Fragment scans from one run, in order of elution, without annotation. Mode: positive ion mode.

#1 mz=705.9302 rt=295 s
674.406 229
673.401 274
625.373 321
512.289 188
463.264 278
377.231 319
376.226 999
280.164 291
211.144 629
183.148 422

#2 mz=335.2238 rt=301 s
177.056 603
149.061 415
145.065 98
145.029 999
145.002 115
144.082 431
141.062 85
117.069 82
117.033 521
89.036 90

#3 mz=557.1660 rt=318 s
178.055 77
177.055 999
169.050 226
145.029 217
136.063 46
110.070 70

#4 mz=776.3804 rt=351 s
578.309 154
560.297 119
531.289 246
530.289 824
512.279 150
312.263 152
311.257 999
220.036 162
188.093 100
152.070 355

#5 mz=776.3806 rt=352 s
560.297 150
531.292 254
530.284 878
512.276 209
312.260 177
311.256 999
220.037 174
170.081 89
152.070 232
140.071 147

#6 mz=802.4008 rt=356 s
556.304 46
430.112 66
338.279 231
337.274 999
337.214 46
286.067 46
268.059 67
250.051 62
220.037 330
152.070 82

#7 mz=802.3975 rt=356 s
556.301 57
338.276 202
337.273 999
286.067 42
268.058 71
250.047 50
220.036 332
152.069 48

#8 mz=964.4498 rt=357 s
604.332 172
587.325 194
586.320 299
557.313 247
557.295 194
556.300 999
367.239 111
337.273 271
220.037 114
152.072 142

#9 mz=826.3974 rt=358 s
580.300 98
430.110 55
362.277 239
361.272 999
286.067 69
268.058 97
250.045 64
220.037 288
203.176 61
152.072 75

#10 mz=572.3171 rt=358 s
489.278 104
488.277 425
276.063 306
220.038 365
189.093 177
188.092 999
170.079 171
152.073 253
140.070 187
122.061 447

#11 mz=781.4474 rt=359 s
439.198 62
438.195 263
437.192 999
415.209 43
368.253 81
367.247 245
281.138 41

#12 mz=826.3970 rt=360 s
581.298 50
580.305 187
437.191 98
363.282 59
362.277 265
361.274 999
250.044 85
220.036 450
203.179 78
119.085 65

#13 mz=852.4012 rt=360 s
439.198 56
438.195 267
437.192 999
386.277 111
385.272 363
220.035 114
119.086 46

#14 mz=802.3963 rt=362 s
604.325 143
586.315 135
557.306 315
556.303 931
538.291 211
338.276 217
337.273 999
220.037 136
152.070 400
140.070 125

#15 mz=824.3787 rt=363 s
628.322 185
610.318 251
581.308 173
580.305 999
562.288 175
502.291 135
362.276 220
361.274 727
220.036 253
152.069 591

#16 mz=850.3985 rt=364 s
652.327 192
605.303 477
604.302 999
586.296 240
490.281 219
468.310 206
386.274 287
385.272 856
152.070 492
122.059 260

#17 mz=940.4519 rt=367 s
940.454 80
580.326 153
562.316 299
533.308 278
532.303 999
514.294 110
454.289 175
337.274 92
313.271 347
152.072 176

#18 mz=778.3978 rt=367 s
532.308 168
530.281 79
408.239 77
407.235 72
314.276 222
313.273 999
286.055 52
250.040 77
220.036 421
184.067 56

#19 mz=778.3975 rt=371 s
580.324 195
562.315 159
533.305 232
532.302 998
514.291 186
314.277 187
313.273 999
220.036 112
152.070 384
140.070 113

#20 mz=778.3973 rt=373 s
580.325 129
562.313 162
533.306 280
532.302 999
514.291 218
314.277 175
313.273 921
220.037 112
152.070 256
140.069 73

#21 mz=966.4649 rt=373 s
966.472 271
624.354 157
606.337 200
588.333 214
559.319 322
558.319 999
494.324 394
480.308 221
339.290 327
152.073 209

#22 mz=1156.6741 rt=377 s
480.297 43
479.297 227
478.293 915
338.277 225
337.273 999

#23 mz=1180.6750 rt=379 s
526.296 104
504.304 47
503.299 248
502.293 999
502.245 71
385.273 97
362.278 178
361.274 896

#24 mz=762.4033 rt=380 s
564.331 138
546.321 157
518.316 60
517.313 274
516.310 999
438.299 103
276.064 102
220.037 85
152.071 216
122.060 66

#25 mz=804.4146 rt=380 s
606.341 179
588.331 151
559.326 334
558.319 999
540.308 152
340.293 201
339.290 796
220.037 146
152.071 394
140.070 95

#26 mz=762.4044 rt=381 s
564.330 85
546.321 129
517.314 258
516.310 999
438.300 106
276.064 186
220.036 108
188.093 97
152.072 214
122.060 107

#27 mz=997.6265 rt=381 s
522.348 45
521.344 266
520.341 999
482.325 77
184.073 526

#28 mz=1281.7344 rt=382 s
805.413 110
804.415 248
558.318 45
544.341 93
522.352 46
521.343 257
520.340 999
184.073 153

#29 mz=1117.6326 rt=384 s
617.354 284
616.347 768
598.340 154
581.323 56
580.315 115
545.345 228
544.338 999
542.314 102
532.304 181
184.074 581

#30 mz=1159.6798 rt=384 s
616.346 70
555.305 103
546.351 79
545.344 288
544.342 999
542.324 62
520.344 182
314.295 63
313.281 116
184.073 406

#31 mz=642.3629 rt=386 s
340.293 205
339.288 999
339.221 45
286.066 81
268.051 52
220.038 97
188.092 173
152.061 69
149.133 46
122.062 74

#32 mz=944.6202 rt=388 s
522.346 58
521.350 386
520.344 999
502.341 50
313.277 174
185.076 46
184.075 246
155.013 50
104.108 161

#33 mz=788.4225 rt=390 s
572.341 191
546.322 99
543.325 349
542.329 999
276.067 95
220.038 182
184.072 345
152.071 165
140.072 115
122.063 106

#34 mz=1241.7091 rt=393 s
644.372 78
643.366 383
642.364 999
624.349 93
606.352 77
601.355 164
600.355 546
564.334 117
558.317 93
516.315 100

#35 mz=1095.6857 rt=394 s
643.367 56
642.366 188
600.352 57
498.349 49
497.347 246
496.343 999
184.074 290

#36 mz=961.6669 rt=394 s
961.667 250
497.347 325
496.343 892
468.342 130
467.336 280
466.332 999
454.298 325
436.283 94
313.274 175
184.074 829

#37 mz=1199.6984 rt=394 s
602.365 147
601.363 319
600.355 845
582.343 106
564.332 215
516.311 224
497.344 337
496.344 999
454.291 154
184.073 442

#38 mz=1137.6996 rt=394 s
497.345 132
496.343 538
456.303 55
455.299 276
454.296 999
454.242 70
436.285 96
313.280 87
184.074 171

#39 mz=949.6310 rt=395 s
498.348 46
497.345 246
496.342 999
454.294 160
313.275 62
184.074 708

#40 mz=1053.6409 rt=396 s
601.357 318
600.353 999
582.343 219
565.336 129
564.330 290
517.317 158
516.312 699
455.299 185
454.294 589
313.278 224

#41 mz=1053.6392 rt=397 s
601.358 259
600.354 999
582.343 205
564.332 224
546.327 130
517.316 221
516.312 621
455.300 161
454.295 639
313.275 171

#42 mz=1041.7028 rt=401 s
1041.698 235
548.366 60
547.366 299
546.364 744
544.344 53
497.352 214
496.344 999
184.076 264
104.109 183

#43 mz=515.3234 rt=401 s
478.337 133
460.254 42
459.254 899
449.208 47
313.280 280
240.105 75
184.079 45
146.981 64
104.108 999
86.098 45

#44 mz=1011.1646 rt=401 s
518.329 256
518.271 41
497.352 280
496.345 999
104.109 222

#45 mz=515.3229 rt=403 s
479.338 42
478.338 224
478.269 41
460.261 68
459.255 999
313.280 132
240.103 47
146.984 68
104.108 763
86.099 42

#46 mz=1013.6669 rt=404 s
523.363 132
522.361 906
497.348 136
496.346 999
184.076 702
104.108 98

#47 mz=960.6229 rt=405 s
522.361 70
482.320 53
481.316 257
480.313 999
463.308 47
462.303 187
340.297 63
339.293 312
184.075 42

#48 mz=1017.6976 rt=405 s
1017.703 326
523.367 222
522.362 727
498.354 46
497.347 268
496.345 999
184.075 673
104.107 67

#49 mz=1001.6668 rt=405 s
524.367 60
523.364 277
522.361 999
480.314 121
185.079 45
184.075 684

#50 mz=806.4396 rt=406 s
590.352 182
561.343 298
560.341 999
542.329 211
438.304 998
342.309 179
341.309 942
284.298 162
266.288 290
152.072 301

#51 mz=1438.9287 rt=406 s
1001.670 129
960.630 138
959.619 724
917.602 148
523.386 103
522.365 999
496.341 128
480.315 908
439.318 129
438.308 114

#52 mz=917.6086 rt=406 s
482.323 57
481.318 243
480.314 999
463.308 47
462.304 215
439.306 126
438.302 680
420.292 53
340.298 83
339.294 393

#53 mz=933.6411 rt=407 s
498.350 51
497.348 253
496.344 999
184.075 103
104.108 68

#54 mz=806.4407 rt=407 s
561.345 199
560.340 654
439.304 169
438.302 999
420.292 174
342.311 119
341.307 436
284.297 184
266.284 376
152.073 110

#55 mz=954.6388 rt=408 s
522.362 105
520.347 47
439.307 246
438.303 999
420.292 78
284.297 58
266.286 53

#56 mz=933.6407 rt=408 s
498.347 42
497.346 259
496.344 999
184.075 123
104.108 80

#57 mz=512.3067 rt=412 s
340.288 81
328.302 80
327.295 386
185.082 46
184.075 999
173.023 99
155.011 79
125.002 99
104.107 173
98.985 42

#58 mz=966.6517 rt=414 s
963.715 46
962.714 61
484.371 74
483.369 264
482.363 445
481.354 394
480.351 999
104.108 83

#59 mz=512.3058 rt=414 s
327.292 240
185.080 65
184.076 999
173.024 51
155.012 57
125.002 101
104.109 176
86.097 40

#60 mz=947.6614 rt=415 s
482.363 160
481.356 421
480.352 999
465.325 50
464.321 234

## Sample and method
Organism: Mus musculus
MS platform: maXis
Run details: method: C18 reverse phase, ESI positive, maXis Impact HD; background: antibiotic treated (ampicillin, vancomycin, neomycin, metronidazole); material: stomach; treatment: vehicle gavage; health: healthy; extract: methanol-water (7:3)
Title: Antibiotic Mice All Tissue
